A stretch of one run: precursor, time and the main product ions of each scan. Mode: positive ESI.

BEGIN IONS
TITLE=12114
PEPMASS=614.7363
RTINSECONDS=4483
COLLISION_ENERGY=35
194.953 49
237.952 17
281.221 18
282.195 16
300.114 31
307.227 68
359.306 50
382.084 100
466.364 37
467.562 35
469.549 21
485.275 60
494.947 52
523.974 39
533.629 68
542.872 27
561.140 32
568.350 71
573.209 36
591.999 64
596.141 65
605.791 70
END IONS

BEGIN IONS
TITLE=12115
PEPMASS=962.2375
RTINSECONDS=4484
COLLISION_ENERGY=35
534.622 75
545.491 30
888.068 15
907.183 20
923.295 100
924.583 74
943.451 52
END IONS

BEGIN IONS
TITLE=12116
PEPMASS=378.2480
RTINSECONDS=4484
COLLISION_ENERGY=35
110.999 4
147.136 15
155.181 7
159.000 4
172.896 12
177.133 4
181.233 12
195.073 4
197.237 12
207.097 8
209.016 5
235.232 7
272.085 10
288.975 28
328.890 4
333.367 9
336.955 9
341.760 10
342.912 13
347.036 7
360.317 100
361.268 46
END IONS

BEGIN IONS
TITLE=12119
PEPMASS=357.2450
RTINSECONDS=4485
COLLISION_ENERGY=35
154.175 4
207.042 3
262.747 3
284.142 3
285.063 3
299.263 7
311.850 2
315.950 12
321.344 6
328.064 3
329.342 3
334.047 3
339.334 100
341.145 3
END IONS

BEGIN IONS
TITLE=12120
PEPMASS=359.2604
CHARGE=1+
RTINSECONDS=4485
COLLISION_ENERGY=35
126.960 7
169.099 11
179.017 12
186.970 8
193.090 9
196.972 7
204.969 8
222.194 8
235.056 8
239.214 7
241.249 11
250.976 12
252.271 8
263.141 6
266.296 13
275.182 26
293.274 18
307.253 13
311.035 25
325.195 14
342.334 100
343.051 42
END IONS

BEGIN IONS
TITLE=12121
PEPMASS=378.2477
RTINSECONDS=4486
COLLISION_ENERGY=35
119.133 4
121.050 5
135.147 4
138.869 5
144.999 18
179.180 6
180.851 7
185.817 4
194.197 5
201.134 4
241.026 5
267.027 3
289.166 20
295.145 7
315.042 3
326.860 4
328.311 16
341.671 5
342.822 20
360.148 100
361.106 40
363.102 10
END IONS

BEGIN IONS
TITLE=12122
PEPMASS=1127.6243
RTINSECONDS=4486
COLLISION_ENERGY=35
479.206 82
833.752 21
933.489 16
939.423 48
1028.803 100
1081.080 49
1104.987 89
1110.361 39
END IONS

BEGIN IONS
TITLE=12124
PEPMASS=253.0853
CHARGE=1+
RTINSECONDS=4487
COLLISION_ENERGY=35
125.145 6
129.024 12
146.874 4
151.060 100
151.933 3
161.078 2
164.173 3
189.061 4
195.059 4
211.151 5
215.186 4
217.033 17
225.154 9
235.220 30
238.138 13
240.768 4
END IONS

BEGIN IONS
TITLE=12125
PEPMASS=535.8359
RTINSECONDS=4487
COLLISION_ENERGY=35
225.099 24
311.056 21
317.333 9
349.320 37
378.106 6
380.294 56
381.464 8
423.868 86
448.506 25
453.759 18
475.827 26
478.340 27
489.291 27
492.693 88
504.336 15
507.567 24
512.887 77
517.050 49
517.770 100
520.043 29
521.138 8
526.323 39
END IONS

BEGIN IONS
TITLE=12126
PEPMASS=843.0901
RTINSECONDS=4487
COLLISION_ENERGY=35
370.141 11
382.712 5
444.856 8
480.011 10
532.746 13
663.272 6
681.173 12
765.350 10
789.888 23
795.699 14
825.408 23
826.608 100
828.162 7
833.277 44
END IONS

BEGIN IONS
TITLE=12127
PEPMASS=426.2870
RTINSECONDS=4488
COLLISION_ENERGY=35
136.846 14
222.894 10
267.069 31
280.299 4
313.033 14
316.108 5
354.017 9
355.285 5
377.361 9
390.218 21
391.336 12
408.293 100
END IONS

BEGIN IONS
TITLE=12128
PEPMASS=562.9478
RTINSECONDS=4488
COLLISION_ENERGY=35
163.061 61
250.244 53
307.684 29
369.083 65
443.141 34
498.306 100
502.442 81
506.930 32
516.081 58
527.428 43
539.808 94
544.168 65
545.231 82
END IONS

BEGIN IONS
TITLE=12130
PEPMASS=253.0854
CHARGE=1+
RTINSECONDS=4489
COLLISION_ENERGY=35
95.074 4
102.997 2
121.005 3
128.985 3
130.088 3
132.970 3
150.928 100
151.991 16
165.166 4
167.131 5
169.001 4
170.989 2
172.878 3
183.008 4
196.967 6
210.940 5
216.233 2
217.274 7
225.205 16
234.980 20
238.141 22
239.004 6
END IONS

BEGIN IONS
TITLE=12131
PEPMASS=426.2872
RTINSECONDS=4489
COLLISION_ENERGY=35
145.082 6
154.971 6
235.234 9
283.324 11
297.920 13
314.193 6
328.096 12
337.104 7
346.031 8
359.872 9
364.206 6
374.866 7
377.026 9
379.911 5
387.869 6
390.849 6
396.308 5
398.187 8
408.057 100
408.700 7
417.154 36
418.826 10
END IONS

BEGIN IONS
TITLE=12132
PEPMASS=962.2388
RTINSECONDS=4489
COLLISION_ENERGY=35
417.828 84
819.941 8
860.206 42
901.673 50
943.542 100
END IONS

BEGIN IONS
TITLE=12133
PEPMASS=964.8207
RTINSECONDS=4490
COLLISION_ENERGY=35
734.159 64
827.817 100
838.882 44
840.958 44
885.641 24
946.061 42
END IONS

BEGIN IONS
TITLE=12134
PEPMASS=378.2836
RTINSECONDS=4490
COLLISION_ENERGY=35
130.904 11
149.054 6
155.039 6
203.187 4
213.049 4
216.220 8
235.949 11
239.148 4
241.045 6
256.991 5
267.126 5
275.166 5
277.294 4
287.756 7
288.943 30
337.210 4
342.194 5
343.173 38
355.198 4
360.291 100
361.174 56
363.131 5
END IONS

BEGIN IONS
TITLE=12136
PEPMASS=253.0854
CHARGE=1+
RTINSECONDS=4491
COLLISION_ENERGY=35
90.946 2
103.026 4
129.043 16
151.005 100
152.023 5
169.189 9
170.826 4
177.179 5
185.028 9
192.861 3
196.988 8
211.126 8
225.262 8
235.126 48
238.182 35
239.175 3
251.045 3
END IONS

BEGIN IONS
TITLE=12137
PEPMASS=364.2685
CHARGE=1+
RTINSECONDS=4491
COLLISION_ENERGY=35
123.122 6
135.161 8
149.154 6
151.149 7
152.960 9
173.024 8
189.118 8
217.108 20
218.930 8
235.127 6
241.269 8
250.197 8
275.742 9
277.256 13
286.054 7
293.060 11
311.278 6
315.031 6
319.798 6
328.924 30
346.189 100
346.970 21
END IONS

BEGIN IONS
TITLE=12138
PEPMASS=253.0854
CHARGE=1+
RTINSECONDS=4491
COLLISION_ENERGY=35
102.934 5
150.965 100
151.957 15
166.984 6
168.971 7
182.994 4
197.200 20
211.210 5
218.103 5
225.069 23
226.003 7
235.113 11
236.113 17
238.244 22
239.214 14
END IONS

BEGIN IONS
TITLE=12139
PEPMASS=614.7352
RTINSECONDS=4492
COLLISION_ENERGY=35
283.276 74
307.258 20
323.177 20
344.097 10
367.047 15
373.192 14
385.222 11
450.331 37
466.125 35
472.180 27
529.676 19
547.113 34
561.387 57
568.464 16
569.260 41
570.594 17
573.076 69
583.462 18
594.325 15
596.531 100
597.482 36
606.177 16
END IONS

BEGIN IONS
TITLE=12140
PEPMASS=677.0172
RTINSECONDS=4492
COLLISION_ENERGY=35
341.932 18
487.955 13
493.307 37
520.031 14
533.495 100
546.621 35
577.359 64
587.988 62
599.311 80
615.353 21
617.303 29
622.973 39
637.666 28
659.389 47
END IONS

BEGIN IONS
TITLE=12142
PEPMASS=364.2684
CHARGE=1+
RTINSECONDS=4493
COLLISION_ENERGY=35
112.896 10
121.043 11
139.031 9
149.033 24
155.173 5
162.966 8
191.008 5
197.206 12
247.828 7
249.929 13
253.217 6
255.144 7
277.055 17
295.218 6
318.950 8
319.709 19
329.248 15
336.256 13
340.406 6
346.088 100
346.823 28
355.201 13
END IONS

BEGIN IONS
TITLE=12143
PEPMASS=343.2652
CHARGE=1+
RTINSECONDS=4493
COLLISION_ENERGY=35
307.179 3
325.315 100
END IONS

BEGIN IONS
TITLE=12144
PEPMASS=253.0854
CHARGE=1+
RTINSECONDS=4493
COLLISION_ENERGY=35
128.906 9
130.103 6
150.993 100
152.035 27
179.107 4
195.044 4
197.079 7
217.239 8
225.126 13
235.265 17
236.242 11
238.141 11
239.087 22
251.160 4
END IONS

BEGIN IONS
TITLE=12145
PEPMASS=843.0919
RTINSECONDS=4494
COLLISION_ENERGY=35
663.898 100
710.228 50
778.418 42
781.751 16
END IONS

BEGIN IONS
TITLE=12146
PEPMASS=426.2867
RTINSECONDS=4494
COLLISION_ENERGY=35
156.984 8
201.245 10
281.326 19
294.022 11
308.984 56
375.101 12
380.712 22
387.686 30
392.126 13
407.990 100
408.687 23
409.320 9
417.122 99
END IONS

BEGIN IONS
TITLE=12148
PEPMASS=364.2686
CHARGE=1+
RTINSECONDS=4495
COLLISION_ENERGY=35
121.125 8
133.153 21
137.023 19
140.929 25
175.059 11
197.176 21
201.121 15
210.847 11
212.863 12
215.233 7
219.154 16
236.938 31
241.810 11
250.914 20
273.023 17
277.135 9
279.183 13
304.107 6
318.099 6
329.023 93
346.074 100
347.054 12
END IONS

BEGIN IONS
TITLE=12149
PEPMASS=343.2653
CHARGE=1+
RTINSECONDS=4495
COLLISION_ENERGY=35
307.347 5
325.273 100
END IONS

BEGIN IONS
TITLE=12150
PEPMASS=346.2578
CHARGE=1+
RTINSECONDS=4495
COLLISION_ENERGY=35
169.071 12
177.042 14
210.946 7
217.276 9
220.846 19
235.241 13
241.241 25
249.197 12
251.250 12
261.110 7
267.184 7
275.186 53
279.350 11
288.789 8
290.995 18
293.241 56
303.165 8
304.695 7
309.376 14
311.177 29
327.979 100
329.093 38
END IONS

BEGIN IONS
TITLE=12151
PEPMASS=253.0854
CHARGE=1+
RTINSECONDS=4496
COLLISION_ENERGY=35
141.059 1
151.012 19
152.068 21
155.091 2
168.074 2
171.216 3
185.107 1
190.891 1
208.219 1
210.166 1
212.170 4
213.111 2
217.251 3
218.243 3
226.107 2
226.876 5
231.087 1
233.001 5
234.979 2
238.153 2
253.089 100
END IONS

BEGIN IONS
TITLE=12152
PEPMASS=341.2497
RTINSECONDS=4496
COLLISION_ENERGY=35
211.255 2
247.226 5
276.998 3
305.187 6
323.352 100
END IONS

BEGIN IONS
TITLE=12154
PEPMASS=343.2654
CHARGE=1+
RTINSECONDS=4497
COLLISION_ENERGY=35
325.322 100
END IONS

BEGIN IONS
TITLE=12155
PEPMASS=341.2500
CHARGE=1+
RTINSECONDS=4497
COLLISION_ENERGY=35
146.849 3
226.900 3
231.109 3
245.263 3
247.176 5
295.310 3
305.259 3
323.276 100
END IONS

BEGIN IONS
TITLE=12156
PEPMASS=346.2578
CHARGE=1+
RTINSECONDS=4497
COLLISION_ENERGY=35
159.160 13
195.191 15
205.194 11
233.173 14
235.097 11
239.145 22
241.215 26
251.260 23
253.004 14
265.282 10
275.275 87
279.190 12
281.205 11
283.356 10
293.245 50
304.926 15
310.084 26
311.026 59
315.112 20
325.860 14
328.113 100
329.099 51
END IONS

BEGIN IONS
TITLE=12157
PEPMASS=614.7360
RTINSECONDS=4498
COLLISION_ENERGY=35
234.935 8
322.337 21
325.128 17
359.036 23
384.240 25
399.406 17
400.234 30
420.795 20
448.882 34
466.385 34
477.232 59
553.326 12
557.205 39
561.674 19
570.926 85
571.581 43
578.058 38
579.686 12
583.172 25
596.525 100
598.651 55
605.689 62
END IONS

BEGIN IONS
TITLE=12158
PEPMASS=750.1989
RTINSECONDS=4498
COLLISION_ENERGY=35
577.704 6
580.234 20
680.634 17
731.953 100
734.995 3
738.480 19
END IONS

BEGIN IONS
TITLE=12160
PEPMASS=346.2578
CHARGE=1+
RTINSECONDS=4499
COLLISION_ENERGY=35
182.961 41
191.121 27
195.163 17
199.049 17
223.210 24
235.092 21
239.298 17
252.969 30
257.127 32
267.097 17
268.316 16
269.075 34
275.247 100
293.212 98
297.326 36
298.695 29
304.953 17
310.359 60
311.123 16
328.214 96
328.923 44
337.314 21
END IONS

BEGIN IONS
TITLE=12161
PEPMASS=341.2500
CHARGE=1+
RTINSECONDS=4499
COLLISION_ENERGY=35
247.219 5
305.303 5
323.259 100
END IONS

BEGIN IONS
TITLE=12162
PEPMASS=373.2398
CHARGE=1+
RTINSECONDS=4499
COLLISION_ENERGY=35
106.854 4
110.848 2
113.023 3
116.971 5
150.978 4
168.844 2
171.015 6
214.821 4
226.891 3
229.060 2
265.057 2
268.880 2
271.267 4
274.097 5
279.134 22
306.169 8
313.364 3
327.088 11
337.219 3
342.242 6
355.134 100
355.793 5
END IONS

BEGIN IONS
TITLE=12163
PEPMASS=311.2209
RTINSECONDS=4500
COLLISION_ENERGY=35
102.978 6
110.982 3
150.973 3
155.067 5
182.999 3
189.037 4
195.215 3
209.157 3
210.925 5
229.226 2
237.205 8
247.274 7
253.186 10
269.882 3
275.287 16
283.222 8
293.146 100
302.360 8
END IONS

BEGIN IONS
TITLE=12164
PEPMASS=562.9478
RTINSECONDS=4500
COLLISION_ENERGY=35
227.060 50
280.969 17
283.276 25
299.129 15
342.896 20
356.249 9
362.764 16
384.898 13
415.024 19
429.153 12
447.514 11
475.715 21
491.558 25
516.301 9
517.100 21
533.514 17
539.533 28
543.169 28
544.491 100
545.161 37
546.068 18
560.828 10
END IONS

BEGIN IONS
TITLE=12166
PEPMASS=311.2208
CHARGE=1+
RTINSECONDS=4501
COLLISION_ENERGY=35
239.006 2
253.035 6
267.182 3
275.254 16
293.142 100
END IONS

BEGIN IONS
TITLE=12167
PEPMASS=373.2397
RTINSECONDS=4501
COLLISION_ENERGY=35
157.148 3
175.137 4
187.230 4
211.012 4
214.961 3
225.152 4
227.054 3
228.104 3
255.161 9
259.131 4
263.314 4
265.292 13
279.253 18
281.159 9
313.384 4
322.904 3
326.995 11
337.374 21
341.117 4
342.298 10
355.210 100
356.028 7
END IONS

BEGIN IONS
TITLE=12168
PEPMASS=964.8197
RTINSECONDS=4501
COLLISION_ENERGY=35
517.416 47
610.540 68
665.589 59
696.277 100
716.168 92
918.186 33
927.131 93
955.576 57
END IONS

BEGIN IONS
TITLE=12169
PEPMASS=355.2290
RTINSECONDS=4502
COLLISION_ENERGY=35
225.010 2
261.254 11
293.076 2
295.220 2
313.765 53
319.364 3
331.797 2
337.249 100
END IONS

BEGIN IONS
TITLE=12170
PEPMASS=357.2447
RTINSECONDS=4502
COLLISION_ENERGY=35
245.105 4
263.231 5
315.740 10
321.136 9
339.269 100
END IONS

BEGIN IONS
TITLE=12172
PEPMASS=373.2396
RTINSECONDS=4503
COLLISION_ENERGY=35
144.999 8
161.054 7
167.058 15
169.011 8
170.923 8
173.025 7
197.066 6
207.077 10
211.241 5
222.844 11
225.226 7
229.178 9
248.145 7
279.038 8
310.213 7
324.231 12
326.927 7
328.010 7
337.198 24
342.128 16
355.318 100
363.788 11
END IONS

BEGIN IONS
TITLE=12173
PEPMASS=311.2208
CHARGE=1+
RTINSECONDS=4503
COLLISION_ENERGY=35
139.050 2
225.118 2
251.235 2
253.073 4
265.321 4
275.330 8
293.222 100
END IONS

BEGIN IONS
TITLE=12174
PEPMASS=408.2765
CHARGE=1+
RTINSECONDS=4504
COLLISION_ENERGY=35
145.026 24
163.078 51
172.846 11
187.072 12
198.960 24
243.136 6
265.286 4
284.996 17
286.781 3
289.131 10
292.143 7
293.181 5
318.841 21
338.841 17
342.955 9
343.741 21
355.179 35
373.038 14
376.440 26
390.363 100
391.061 63
391.740 9
END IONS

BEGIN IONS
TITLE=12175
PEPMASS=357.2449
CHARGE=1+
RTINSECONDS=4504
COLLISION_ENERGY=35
226.006 2
247.243 2
251.311 17
265.165 10
273.273 2
290.966 3
313.254 3
327.910 2
331.410 2
341.322 100
343.256 2
END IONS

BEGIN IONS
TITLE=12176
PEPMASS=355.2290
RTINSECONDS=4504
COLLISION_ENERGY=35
225.170 3
297.057 2
313.902 44
331.137 2
331.966 3
337.286 100
END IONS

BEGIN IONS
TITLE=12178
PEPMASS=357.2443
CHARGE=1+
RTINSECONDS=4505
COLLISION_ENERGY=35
152.940 3
247.179 6
251.234 31
265.207 6
310.177 3
313.120 2
323.148 5
337.206 3
341.318 100
END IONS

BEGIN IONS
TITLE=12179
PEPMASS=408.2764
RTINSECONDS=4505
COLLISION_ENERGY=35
157.039 6
191.120 4
202.905 4
206.991 4
237.151 5
247.290 4
310.279 4
332.795 6
337.056 18
341.188 8
355.396 32
358.415 7
359.306 6
367.223 12
372.213 19
373.099 25
377.263 13
388.084 5
390.402 100
391.410 23
393.708 5
399.041 18
END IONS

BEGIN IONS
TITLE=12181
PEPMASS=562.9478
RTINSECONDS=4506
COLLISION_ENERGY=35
243.091 10
244.947 13
260.882 18
296.326 18
311.292 49
365.279 82
375.455 39
421.933 52
443.272 16
455.135 13
463.975 40
475.709 16
483.339 12
502.465 33
509.401 100
515.873 47
517.080 28
527.395 44
531.065 24
544.162 32
545.284 23
END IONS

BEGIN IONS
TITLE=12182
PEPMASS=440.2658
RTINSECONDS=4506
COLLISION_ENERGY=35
137.109 29
149.125 12
158.933 42
160.901 8
211.115 18
294.211 6
322.147 8
355.393 23
362.445 11
378.003 19
386.889 19
388.768 17
391.153 42
396.148 42
399.239 12
403.793 34
404.922 43
409.076 25
411.899 22
421.127 7
422.368 100
423.410 45
END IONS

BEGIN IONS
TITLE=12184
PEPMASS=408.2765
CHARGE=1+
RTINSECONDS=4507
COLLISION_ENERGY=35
134.968 5
207.154 2
248.022 4
265.171 25
273.113 8
283.245 8
310.316 7
311.230 2
320.279 4
323.250 12
334.160 4
337.020 13
341.290 28
355.167 17
362.048 3
367.379 3
373.333 10
390.110 100
391.215 28
399.273 7
400.808 12
END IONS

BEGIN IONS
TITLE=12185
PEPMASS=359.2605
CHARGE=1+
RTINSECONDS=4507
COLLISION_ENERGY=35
125.031 2
232.949 2
251.267 19
265.195 4
313.378 2
323.285 8
327.696 2
330.919 3
341.243 100
342.149 2
END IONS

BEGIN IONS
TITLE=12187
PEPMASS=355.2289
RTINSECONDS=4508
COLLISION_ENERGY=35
225.159 3
313.768 37
337.229 100
END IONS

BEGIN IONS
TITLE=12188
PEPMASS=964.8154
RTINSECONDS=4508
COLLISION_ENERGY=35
575.466 18
599.670 27
668.050 62
803.751 86
865.517 100
874.535 27
893.440 63
946.672 92
END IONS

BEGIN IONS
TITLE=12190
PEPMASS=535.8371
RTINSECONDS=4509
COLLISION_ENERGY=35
275.219 28
281.216 16
287.097 31
370.408 19
424.020 18
444.089 41
448.977 33
474.681 58
486.183 66
489.342 100
490.218 20
507.723 61
516.837 37
519.428 69
521.109 38
END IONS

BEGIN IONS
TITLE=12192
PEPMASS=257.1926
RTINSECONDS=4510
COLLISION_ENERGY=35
76.878 4
128.925 4
142.982 7
156.882 4
179.061 5
210.879 4
215.870 3
221.158 4
239.066 100
END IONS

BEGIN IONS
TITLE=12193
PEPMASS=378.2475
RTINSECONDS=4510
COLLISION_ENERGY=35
145.090 13
153.063 8
187.014 10
205.880 10
207.248 20
208.937 10
216.964 11
247.210 10
263.912 12
277.227 9
284.789 12
289.094 27
292.251 8
301.211 14
315.080 10
319.727 8
327.005 16
337.205 12
342.935 58
359.305 14
360.173 100
361.169 100
END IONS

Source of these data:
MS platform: LTQ-FT (Thermo Fisher Scientific)
Sample: blank or medium control
Data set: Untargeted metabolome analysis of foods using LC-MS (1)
